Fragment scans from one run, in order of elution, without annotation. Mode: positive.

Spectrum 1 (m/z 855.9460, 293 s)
s [>30%] at m/z 173.1261,201.1205,299.1671,481.2719,482.2560,499.2817,612.3652,855.9437.
m [10-30%] at m/z 228.1312,314.2035,356.1407,386.1964,404.1897,428.2437,455.2089,500.2851,584.3708,595.3402.

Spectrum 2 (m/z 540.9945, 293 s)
s [>30%] at m/z 146.0943,162.0894,309.1561.
m [10-30%] at m/z 271.0563,310.1579,337.1493.
w [<10%] at m/z 89.0584,102.0670,120.0778,133.0848,136.0742,147.0970,151.0365,163.0931,238.1195,275.1720,311.1609,338.1523.

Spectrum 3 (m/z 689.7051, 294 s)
s [>30%] at m/z 173.1263,201.1207,299.1674,356.1409.
m [10-30%] at m/z 86.0960,158.0899,174.1280,186.0850,199.1060,227.1002,228.1312,455.2090.
w [<10%] at m/z 260.1946,300.1682,314.2019,357.1443,499.2812,568.2922.

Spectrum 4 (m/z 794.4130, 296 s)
s [>30%] at m/z 86.0960,129.0631,186.0848,227.0988,228.1315,299.1658,356.1419,455.2075,727.8764,728.3757,794.4122.
m [10-30%] at m/z 173.1270,199.1058,200.1006,341.2122,412.2510,728.8764,759.4035.

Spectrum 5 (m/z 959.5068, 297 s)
s [>30%] at m/z 421.3404,439.3512,440.3543,457.3610.
m [10-30%] at m/z 129.0522,141.0163,147.0626,189.1611,205.1556,207.1714,233.1864,422.3445,458.3651,615.3803.
w [<10%] at m/z 149.1303,381.3096,409.3418,597.3715.

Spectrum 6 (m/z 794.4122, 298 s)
s [>30%] at m/z 86.0953,173.1262,186.0840,201.1189,228.1291,299.1676,356.1402,727.8748,728.3732,794.4112.
m [10-30%] at m/z 129.0650,158.0911,227.1015,402.1554,455.2051,469.2257,728.8759,784.4141.

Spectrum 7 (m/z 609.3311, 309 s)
s [>30%] at m/z 141.1003,169.0954,235.1049,478.2853,478.7859.
m [10-30%] at m/z 120.0793,159.0898,236.1082,263.0990,282.1790,288.2016,587.3560.
w [<10%] at m/z 70.0663,130.0638,170.0993,190.0842,274.1172,479.2871.

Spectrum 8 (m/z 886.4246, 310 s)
s [>30%] at m/z 263.1368,312.1520,330.1651,410.2061,477.2301,624.2957.
m [10-30%] at m/z 120.0802,411.2044,432.2128,449.2351,459.2177,478.2317,596.3033,625.2958,886.4166.
w [<10%] at m/z 217.0813,597.3013,606.2860.

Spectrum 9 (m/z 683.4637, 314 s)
s [>30%] at m/z 353.2266.
m [10-30%] at m/z 351.2111,354.2300.
w [<10%] at m/z 352.2142,355.2326.

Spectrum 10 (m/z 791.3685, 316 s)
s [>30%] at m/z 120.0796,207.1114,235.1054,263.1365,382.1726.
m [10-30%] at m/z 242.1105,264.1388,267.1491,316.1472,383.1743,410.2042.
w [<10%] at m/z 173.0913,173.1261,245.1227,288.2002,417.1934,488.2285,529.2375.

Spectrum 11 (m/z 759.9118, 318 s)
s [>30%] at m/z 161.0899,189.0843,201.1207,284.1581,316.1486,417.1946,478.2818,674.3932.
m [10-30%] at m/z 86.0965,120.0794,173.1268,229.1159,288.2014,401.2827,418.1988,478.7898,564.2586,675.3981.

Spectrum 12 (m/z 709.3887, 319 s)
s [>30%] at m/z 173.1272,201.1206,316.1482.
m [10-30%] at m/z 120.0805,169.0945,235.1042,317.1508,478.2843,478.7895,674.3951.
w [<10%] at m/z 141.1019,174.1291,202.1229,351.2039,435.2184,463.2177,551.8172,675.3961.

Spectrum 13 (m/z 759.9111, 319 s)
s [>30%] at m/z 86.0964,120.0792,161.0916,189.0841,229.1159,284.1622,316.1506,417.1942,478.2839,564.2665,674.3916.
m [10-30%] at m/z 173.1256,201.1235,235.1045,418.1946,536.2648,546.2560,759.9009.

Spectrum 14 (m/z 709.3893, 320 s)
s [>30%] at m/z 173.1271,201.1206,316.1483.
m [10-30%] at m/z 86.0967,120.0799,169.0956,174.1306,229.1142,235.1085,282.1797,288.2025,317.1485,478.2844,478.7830,674.3937.
w [<10%] at m/z 435.2285,587.3629,675.3922.

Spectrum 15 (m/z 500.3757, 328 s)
s [>30%] at m/z 59.0521,110.0733,117.0890,120.0812,129.1030,175.1365.
m [10-30%] at m/z 209.1037,221.1038,226.1194,231.1070,233.1787,387.2016.

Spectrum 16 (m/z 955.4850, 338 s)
s [>30%] at m/z 141.0172,421.3439,435.3216,437.3363,439.3538,453.3314,455.3480,456.3522.
m [10-30%] at m/z 145.0490,159.0273,163.0612,203.1764,423.3581,438.3423,440.3588,441.3705,454.3399,457.3586.

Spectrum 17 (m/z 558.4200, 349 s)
s [>30%] at m/z 499.2422.
m [10-30%] at m/z 104.1073,117.0900,146.9825,175.1327,375.2498,500.2419.
w [<10%] at m/z 86.0977,118.0953,133.0843,184.0714,233.1765,335.2593,373.2337,376.2496,481.2318,499.1723,501.2393.

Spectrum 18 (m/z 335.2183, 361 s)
s [>30%] at m/z 335.2182.
m [10-30%] at m/z 333.2065.
w [<10%] at m/z 105.0307.

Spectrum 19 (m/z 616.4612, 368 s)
s [>30%] at m/z 117.0908,175.1327,477.9877,540.0034,558.0150.
m [10-30%] at m/z 233.1754,331.9538,393.9676,413.9743,415.9716,455.9881,475.9952,599.4290.
w [<10%] at m/z 234.1779,291.2158,351.9597,353.9555,616.4691.

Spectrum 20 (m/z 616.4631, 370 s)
s [>30%] at m/z 117.0905,477.9888,540.0081,558.0179.
m [10-30%] at m/z 175.1314,233.1719,331.9563,393.9715,415.9728,455.9843,457.9857,475.9932.
w [<10%] at m/z 118.0968,120.0824,129.0999,289.9431,291.2167,395.9620.

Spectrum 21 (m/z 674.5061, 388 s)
s [>30%] at m/z 117.0910,175.1330,360.2505,362.2682.
m [10-30%] at m/z 115.0751,233.1756,261.2197,335.2211,361.2498,364.2822,674.5093.
w [<10%] at m/z 129.1030,145.0989,184.0741,353.2687,363.2693,365.1074,657.4731.

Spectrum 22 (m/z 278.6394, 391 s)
s [>30%] at m/z 104.1069,112.9914,124.9998,131.0013,136.9309,184.0718,216.9792,218.1555,277.1292.
m [10-30%] at m/z 86.0986,93.0702,149.0122,154.9409,170.0596,172.9526,180.9590,190.9624,198.9711.

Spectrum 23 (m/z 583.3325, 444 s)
s [>30%] at m/z 155.0122,341.3097.
m [10-30%] at m/z 98.9854,267.2714.
w [<10%] at m/z 95.0872,109.1034,120.0830,156.0150,184.0777,249.2644,317.0710,341.2409,342.3120,421.2773,558.0301.

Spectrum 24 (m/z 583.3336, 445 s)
s [>30%] at m/z 155.0129,341.3066.
m [10-30%] at m/z 98.9878,120.0846,184.0744,558.0217.
w [<10%] at m/z 109.1016,156.0168,267.2718,317.0749,342.3212,429.3244.

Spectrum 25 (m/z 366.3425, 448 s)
s [>30%] at m/z 307.2682.
m [10-30%] at m/z 308.2698,366.3434.
w [<10%] at m/z 67.0570,81.0721,93.0732,95.0885,107.0862,109.1031,121.1033,135.1165,151.1494,275.1541,309.2740.

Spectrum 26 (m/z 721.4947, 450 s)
s [>30%] at m/z 721.4976.
m [10-30%] at m/z 719.4827.
w [<10%] at m/z 89.0605,117.0936,133.0872,157.1280,177.1190,184.0762,335.2052,409.2665,621.4182,622.0385,718.4670.

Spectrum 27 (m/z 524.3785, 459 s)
s [>30%] at m/z 184.0758.
m [10-30%] at m/z 104.1088,524.3788.
w [<10%] at m/z 86.0982,125.0015,185.0788,258.1136,341.3100,506.3684.

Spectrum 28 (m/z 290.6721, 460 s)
s [>30%] at m/z 151.1140.
m [10-30%] at m/z 95.0509,149.0957.
w [<10%] at m/z 117.0696,135.0832,145.1033,163.1143,180.9578,223.1388.

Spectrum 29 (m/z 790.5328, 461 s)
s [>30%] at m/z 491.3789,531.4119,532.4152,613.4899,631.5009.
m [10-30%] at m/z 263.2409,277.2202,337.2785,492.3845,614.4922,632.5049.
w [<10%] at m/z 306.2832,351.2562,533.4162,615.4955,633.5087,649.5154,654.4238.

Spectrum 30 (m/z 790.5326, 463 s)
s [>30%] at m/z 491.3794,492.3832,613.4894,631.5010.
m [10-30%] at m/z 184.0753,277.2201,531.4106,532.4143,614.4913,632.5038.
w [<10%] at m/z 109.1012,263.2394,337.2752,351.2567,493.3853,595.4881,629.4835,632.3989.

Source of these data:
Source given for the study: food metagenome
Acquired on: maXis
Run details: method: dilution 1x; material: soylent
Data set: GFOP - subsets - Qemistree
Repository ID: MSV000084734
